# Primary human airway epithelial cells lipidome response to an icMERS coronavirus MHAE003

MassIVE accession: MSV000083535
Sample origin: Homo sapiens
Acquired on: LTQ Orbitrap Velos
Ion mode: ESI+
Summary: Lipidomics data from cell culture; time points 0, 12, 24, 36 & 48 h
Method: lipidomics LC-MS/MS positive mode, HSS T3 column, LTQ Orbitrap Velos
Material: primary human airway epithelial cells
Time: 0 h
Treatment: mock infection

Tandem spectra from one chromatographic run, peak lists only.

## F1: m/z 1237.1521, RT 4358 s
1219.6086;94
1218.5668;44
1194.1813;32
1192.4763;13
1188.2041;9
1177.4843;100
1175.8113;12
1174.5685;20
1150.4451;9
1149.4969;54
1140.4586;9
1136.7544;13
1106.6259;61
1098.6505;15
1090.5883;24
1016.4193;19
997.1449;47
973.2120;36
972.2474;12
953.3668;42
796.9633;35
727.2712;35
726.1915;24
677.1700;16
652.6161;54
647.3339;10
635.8350;12
632.5068;18
625.6786;15
599.7819;18
563.6702;18
536.5403;14
516.7577;36
464.8420;13
339.7423;17
253.7971;25

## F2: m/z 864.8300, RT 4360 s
848.0148;100
847.1223;39
846.1370;5
830.1907;5
819.7622;6
814.2479;11
812.1914;9
800.1456;3
794.1609;6
793.1481;3
781.1069;6
758.0833;11
739.1677;5
697.9164;3
695.9625;3
679.6218;3
641.9985;4
605.5843;4
599.3251;4
593.7662;10
591.7139;38
590.6735;21
589.8412;6
578.7843;7
577.8400;18
565.7850;60
564.7750;41
563.7172;75
538.6245;7
537.8180;37
509.8749;5
307.0637;5

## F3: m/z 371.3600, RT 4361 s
353.4214;28
329.2185;40
262.2554;33
261.3110;100
219.2674;49
218.2667;40
206.1976;58
176.1973;49

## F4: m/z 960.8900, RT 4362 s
944.1173;53
943.0721;31
926.1318;5
689.8560;12
688.8676;14
687.8726;8
686.8556;5
662.8243;3
661.8056;73
660.8186;100
659.8275;33
658.8220;3
633.7968;24
632.8121;32
631.8030;13
605.7452;31
604.7446;45
603.7789;18
578.7341;3
577.6637;8
576.6763;11
575.6851;6

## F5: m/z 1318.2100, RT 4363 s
1300.7231;100
1299.6038;69
1282.6409;46
1276.7728;14
1270.9130;13
1267.7448;25
1260.8387;15
1258.8103;83
1256.7479;20
1249.0638;36
1234.4340;18
1224.8152;25
1206.4166;32
1096.4784;15
1088.7505;49
1012.6570;15
1004.9935;10
956.3083;29
919.0625;23
869.9650;11
763.8892;11
757.0469;13
742.0792;14
740.9771;29
729.9016;22
721.2265;12
719.1481;13
716.9485;18
715.8999;31
714.8009;11
712.9838;19
678.8737;17
637.6672;17
576.9857;14
547.7930;19
474.2131;16

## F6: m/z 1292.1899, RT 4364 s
1278.1306;9
1275.6060;14
1274.4491;100
1256.6915;15
1246.5732;16
1237.3571;14
1232.7767;18
1218.6659;10
1204.5957;9
1192.9071;11
1161.2881;15
1151.5044;19
1123.6301;10
1106.4983;7
1042.5474;9
1036.9703;10
1028.4216;10
970.3359;10
954.2166;7
935.2795;18
898.3151;12
832.0251;9
805.0470;14
715.9081;8
707.9214;13
706.8563;11
704.9362;8
694.8567;16
681.7643;29
679.9448;11
660.9614;16
601.8436;16
584.9000;8
582.6340;9
562.6547;9
545.6355;21

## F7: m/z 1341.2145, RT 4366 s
1335.0374;13
1323.7676;23
1322.7391;22
1306.7397;7
1297.7957;14
1296.3002;18
1283.4749;7
1282.1785;11
1223.5586;7
1214.3881;7
1203.1877;7
1130.1169;8
1096.5386;7
1089.3433;8
1041.5397;9
1023.0187;8
1021.6223;8
821.1837;8
779.0999;10
767.1237;17
765.0804;61
764.0823;19
755.0182;18
753.8387;24
752.0235;7
739.0179;68
737.9108;100
736.7750;35
731.2015;11
728.9893;11
713.0247;9
711.8448;7
710.0972;15
674.9487;9
656.8827;10
594.0249;8

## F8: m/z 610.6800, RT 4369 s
592.9974;12
591.9528;100

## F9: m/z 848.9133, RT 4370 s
832.1039;100
831.0776;37
814.1573;40
813.1785;5
796.2119;9
789.1353;3
774.0864;4
773.0334;4
603.7938;6
580.9429;3
577.7479;19
575.7812;19
551.8521;5
549.7551;27
548.9781;4
547.5951;5

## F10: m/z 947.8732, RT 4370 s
932.2363;5
931.1777;63
930.2723;66
929.3317;32
913.2496;9
892.0426;27
888.9749;6
885.0823;8
691.9584;8
691.0057;13
688.9203;8
688.0115;10
676.8204;7
674.8284;7
665.6484;5
663.9272;8
662.8953;6
660.8068;46
659.7731;22
650.9528;21
649.8016;12
648.8168;100
647.8567;34
646.7714;41
645.8171;29
632.7538;7
620.8412;37
619.7034;20
607.8611;7
605.7863;6
604.6829;5
592.7000;30
591.7684;27
577.8471;5
564.8212;10
563.7134;8

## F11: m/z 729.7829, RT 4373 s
712.9967;7
711.9949;100
711.0242;7
703.0909;6
674.0962;11
673.2344;3
671.8646;4
660.0270;11
655.9824;4
645.9664;9
632.0001;8
617.8529;6
603.6932;9
589.8835;9
575.9100;9
561.8632;9
547.7662;7
533.8225;8
519.8750;6
505.7083;7
491.8042;6
477.7500;8
463.6872;10
449.6797;7
391.4450;18
390.4724;14
267.2868;3

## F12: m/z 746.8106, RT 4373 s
730.7681;3
729.9946;100
728.9551;79
715.1394;3
712.0725;14
688.9670;8
686.6860;6
605.8265;76
604.8192;5
564.8641;67
494.6548;3
184.1688;20

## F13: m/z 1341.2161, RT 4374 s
1325.6736;15
1324.8883;5
1313.5084;8
1301.4662;4
1283.6013;5
1262.7462;4
1255.8706;10
1208.3151;6
1140.3049;3
1099.0120;9
1086.2427;4
1060.5037;8
1009.4056;5
985.6298;4
927.4070;11
849.1868;7
822.0470;5
795.2307;4
794.0933;4
792.1866;66
791.1750;100
783.0161;7
782.0208;9
768.7466;3
767.0507;9
765.9885;11
758.8828;8
739.8893;3
738.7153;13
737.9531;13
730.8159;5
708.8296;4
707.9257;11
706.9342;7
638.9539;5
552.9619;7

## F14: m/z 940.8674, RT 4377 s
924.1210;100
923.3032;33
922.2711;19
883.2290;9
882.2977;8
683.8799;5
681.9530;4
657.8340;11
656.8229;4
655.8525;9
654.8225;4
641.8069;10
615.8118;8
589.7730;25

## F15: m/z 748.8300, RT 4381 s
748.8262;100
730.8163;4
356.3887;8
352.3921;1
338.3791;1
328.3588;1
300.3259;20
296.3307;4
282.3163;3
272.2948;16
268.3001;4
254.2848;1
244.2635;6
240.2681;2
216.2317;2
188.2005;2
185.0778;1
184.0734;8
97.1010;1

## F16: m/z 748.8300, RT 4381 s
732.0212;100
731.1152;95
730.5109;15
607.8048;6
426.6722;10

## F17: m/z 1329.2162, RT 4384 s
1322.2528;12
1313.7035;25
1312.7095;100
1284.7700;12
1270.7596;58
1256.7089;18
1230.4023;20
1222.6060;14
1126.3525;11
1090.3612;19
1066.4402;24
1046.3507;26
1021.4086;11
994.4862;12
982.3938;12
976.4337;16
970.2429;21
961.8071;10
780.1122;12
770.0348;13
768.9518;12
761.7978;14
754.0865;15
744.9189;13
743.9662;15
743.1318;19
739.9680;10
738.8558;13
727.9315;22
725.9551;22
724.8998;20
694.1548;14
693.2501;28
673.1522;18
637.9672;26
586.8263;11

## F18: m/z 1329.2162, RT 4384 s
1320.7220;19
1312.5955;14
1311.5503;100
1302.1300;13
1297.3899;12
1294.7268;18
1271.6626;14
1268.8654;13
1255.6859;14
1254.9587;13
1252.4840;14
1234.0732;18
1223.6156;12
911.5029;16
781.1304;12
769.0315;47
768.0406;26
753.0996;18
751.8785;27
751.0767;29
745.0091;15
743.0319;25
741.8680;12
724.8876;37
723.9615;52
723.0912;27
713.0938;14
711.8182;13
694.0374;31
693.0897;88
638.3704;28
637.0361;37
596.8624;27
584.8710;12
577.8361;13
547.9336;12

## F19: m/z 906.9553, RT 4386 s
890.1998;22
889.3068;25
888.5925;8
872.2596;10
856.2334;4
854.2195;9
842.2892;11
840.2504;4
831.0819;4
824.2378;4
819.2621;4
800.1237;3
691.9708;3
689.9381;4
663.8463;28
661.9039;24
649.8579;4
635.8954;45
633.8746;39
607.7693;57
606.7047;10
605.7393;100
604.8164;5
579.7321;11
578.8638;3
577.7559;12
551.7904;10
549.5862;12
523.8684;3
521.6185;16
355.3672;4

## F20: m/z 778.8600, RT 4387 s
762.0881;100
761.2419;31
760.3506;5
743.8875;9

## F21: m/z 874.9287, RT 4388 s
858.1461;30
857.2212;25
856.3396;4
840.1852;100
839.5377;11
822.1827;11
801.1395;5
689.8036;4
638.9381;7
618.7958;8
617.9188;3
603.7028;3
592.7823;5
590.8818;4
577.8041;3
575.7387;9
564.7188;7

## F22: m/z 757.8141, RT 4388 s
741.0651;5
740.0637;100
702.1481;7
687.9305;8
683.9707;3
673.9369;7
669.8949;3
659.9520;7
655.9518;4
645.9776;8
631.8459;11
617.9167;8
603.8599;9
589.8507;11
575.7891;7
561.8296;10
547.8170;14
533.7250;5
519.7036;11
517.7469;3
505.6803;8
503.2585;6
491.7308;8
463.7402;6
449.6693;7
281.2409;5

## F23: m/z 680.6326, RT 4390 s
668.3458;8
661.7432;21
590.6571;34
520.5802;42
492.5499;100
450.9589;7
367.4120;16
366.4083;19
358.3956;8
357.3926;64
356.3884;53
353.3932;12
352.3974;11
344.3549;14
339.3813;25
338.3770;29
324.3363;8
282.3170;16
250.2570;5
221.0433;6
181.1764;6
128.0464;6
121.0560;6
111.9688;6
98.0979;6

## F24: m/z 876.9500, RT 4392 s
860.1165;62
859.0049;30
842.1622;100
824.1450;11
803.2012;5
607.8951;4
605.7590;5
603.7759;25
591.9174;4
579.7432;3
577.7120;56
576.7064;4
575.7618;5
566.8681;4
565.7941;4

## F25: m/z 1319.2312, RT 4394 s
1303.9989;17
1302.6188;100
1301.6985;84
1280.0980;22
1262.5986;35
1261.1493;37
1220.3450;12
1187.4945;14
1168.0853;18
1138.3978;34
1134.1675;13
1060.1522;31
1039.4763;34
1036.2550;42
1007.2560;29
1003.6377;21
977.5558;13
952.1324;11
939.1313;23
924.7782;11
923.4862;27
919.3817;10
913.8892;18
852.1266;27
817.1470;23
797.9165;31
759.1171;17
738.0653;16
737.1680;22
735.9564;17
711.6652;22
692.9581;47
649.8849;11
633.9705;15
563.7106;28
383.4310;18

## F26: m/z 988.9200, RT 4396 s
972.1908;24
971.1832;41
717.9764;4
716.9366;8
715.9678;5
689.8849;45
688.8898;100
687.9463;39
661.8701;9
660.8527;18
659.8680;7
633.8220;5
632.8057;13
631.9188;6
605.8013;20
604.8027;50
603.7516;26
576.7295;5

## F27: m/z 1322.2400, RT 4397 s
1317.4380;18
1304.7577;44
1293.1752;17
1257.8104;7
1241.3505;11
1230.3019;9
1190.3181;6
1159.8864;6
1156.5081;10
1138.6752;13
1115.4778;5
1077.5894;21
1074.7946;8
1067.8905;26
1064.7836;6
1061.5785;5
1049.3257;15
1042.3997;13
1039.4512;7
1024.3038;7
980.0697;10
962.9510;13
786.0590;7
775.3782;6
737.8925;19
737.0069;100
735.8643;10
734.9313;14
728.3950;9
717.1328;5
709.8586;16
663.9974;6
597.6991;20
564.8498;6
561.0897;5
518.9336;10

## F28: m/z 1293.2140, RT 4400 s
1277.8337;33
1276.6404;100
1275.7859;39
1259.8080;11
1258.2322;29
1251.2350;17
1250.2446;12
1239.3551;30
1233.9493;32
1233.1663;45
1216.3419;13
1211.3436;18
1206.6267;17
1190.5094;21
1148.1223;26
1109.9385;14
1082.0652;36
1060.1798;26
1043.2136;15
1042.1700;48
1039.8389;15
1003.6041;48
962.0737;10
926.1501;11
924.2079;11
757.7307;11
737.8804;12
709.8011;20
708.6348;15
695.8263;20
689.7093;15
680.6433;20
675.8689;30
654.7513;35
602.9403;17
418.4010;24

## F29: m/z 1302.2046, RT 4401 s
1284.8320;22
1283.8798;5
1274.0981;5
1171.4211;3
1153.1420;6
1036.7134;3
964.1475;8
883.2010;5
782.1785;3
757.0356;5
741.6409;4
739.0316;3
736.9053;6
724.8578;6
667.0626;38
666.0540;100
665.0287;57
639.6797;9
638.9325;27
637.9587;81
636.9963;84

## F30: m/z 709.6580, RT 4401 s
693.0442;55
691.9210;100
690.9911;35
674.9690;7
666.7430;8
664.8297;16
656.0590;11
651.7423;21
650.5968;6
649.8992;14
640.8510;5
637.9561;6
623.0858;16
620.7878;7
612.0087;8
605.9933;15
604.8600;22
581.6869;6
580.0565;13
578.9038;33
569.9685;5
568.7684;10
550.9778;12
542.7624;5
521.9177;27
520.8463;43
511.7670;10
479.7372;6
422.5136;5
410.6934;6
354.2830;6
341.0667;9
339.9761;9
338.6674;8
325.3758;6
177.2000;5

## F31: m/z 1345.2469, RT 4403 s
1327.5754;100
1324.9216;52
1315.4706;37
1312.4734;31
1309.7510;53
1303.7999;29
1301.3516;14
1299.5106;23
1292.3770;15
1272.5438;26
1264.0928;40
1256.7061;14
1246.7440;36
1214.5586;40
1209.6417;45
1207.8912;21
1170.4485;24
1164.1224;18
1145.5729;21
1088.2699;18
1023.2599;15
1010.5820;14
1004.9250;14
994.1134;21
938.2369;20
824.3401;23
790.9154;13
763.0465;27
744.1441;12
742.8057;34
738.9176;67
658.9734;24
571.7212;12
448.4148;43
404.2083;12
369.7093;24

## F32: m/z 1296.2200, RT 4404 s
1280.5674;17
1279.3259;34
1278.4442;100
1268.5702;15
1267.8746;19
1264.7755;22
1241.4100;19
1234.8579;23
1208.3033;20
1194.7305;17
1183.5533;14
1112.3669;18
1084.2196;13
1066.4773;13
1060.8757;14
1051.8499;15
1043.9017;31
1043.1029;66
1042.1042;29
964.0684;20
930.1506;13
895.3878;24
877.2897;15
736.8315;55
735.8108;71
734.9531;65
711.8870;21
709.8261;21
708.8750;30
707.6346;14
695.7834;25
666.5081;13
577.7980;19
559.7598;14
353.7934;14
340.4018;12

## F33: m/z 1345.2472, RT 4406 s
1329.8688;89
1328.7604;27
1311.7603;26
1303.6625;28
1302.7239;36
1296.3229;10
1291.7976;11
1288.8010;25
1287.8323;17
1280.6506;31
1260.6569;34
1255.8176;28
1245.8092;22
1242.8933;100
1231.5739;19
1143.6302;23
1123.1278;35
1091.4509;11
1071.5942;12
1024.3412;14
978.3074;24
972.9036;14
965.2181;30
955.9878;12
901.9431;14
819.0736;12
762.9592;32
737.0928;58
735.1765;16
731.6991;16
708.8369;27
664.5956;41
532.6036;31
505.9146;13
304.7811;10
273.7142;11

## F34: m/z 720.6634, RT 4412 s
707.5577;7
673.8010;7
648.9819;7
609.2512;7
547.2156;8
411.0645;7
387.4276;7
375.7660;7
369.3519;24
354.3685;8
353.3427;7
313.3388;8
206.8499;7
205.0732;6
192.8184;7
184.0733;100
156.9077;7
120.0621;6
102.0094;6

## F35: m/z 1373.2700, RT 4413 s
1356.8079;17
1356.0386;76
1355.2616;100
1338.9132;21
1337.9072;29
1314.7174;13
1313.9441;20
1312.9987;19
1296.9645;21
1288.1608;18
1286.9180;19
1273.9265;13
1259.5785;14
1243.8438;22
1230.7502;13
1077.8540;25
1034.2695;14
1033.0431;34
1006.1100;12
880.4517;22
824.2617;22
821.3380;19
820.4962;16
787.1826;21
786.0328;16
767.9359;22
765.0510;13
736.9437;26
731.9543;14
691.9895;15
666.8698;38
640.9084;15
629.9368;13
614.8558;24
588.6926;20
535.0125;12

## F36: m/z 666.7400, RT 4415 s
649.0735;14
648.0844;100

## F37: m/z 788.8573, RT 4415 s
788.8574;37
284.2944;7
185.0767;5
184.0733;100

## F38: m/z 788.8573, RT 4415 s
772.0234;100
771.0099;42
770.0355;7
754.0985;17
743.0199;4
730.9231;6
729.8657;3
728.7625;4
603.7418;17
552.8246;12
520.7482;4
184.1006;29

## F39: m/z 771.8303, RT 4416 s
754.9532;5
754.0850;100
753.1387;5
736.0389;4
716.0625;13
714.0162;3
701.9760;9
687.9750;9
674.0237;6
659.9595;8
645.9396;9
641.0848;3
631.8776;7
630.8392;8
617.8946;5
603.9218;7
589.9496;11
575.8637;4
561.7633;8
547.8982;7
533.7159;8
519.6740;8
505.7115;10
491.7481;8
477.6772;10
474.6589;4
463.7170;3
449.6789;4
435.7346;5
407.6545;8

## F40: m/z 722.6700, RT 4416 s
576.6646;36
564.1731;35
526.9366;36
365.0920;36
319.3085;34
319.2246;31
275.1373;37
184.0732;100
161.1476;32
133.0856;64
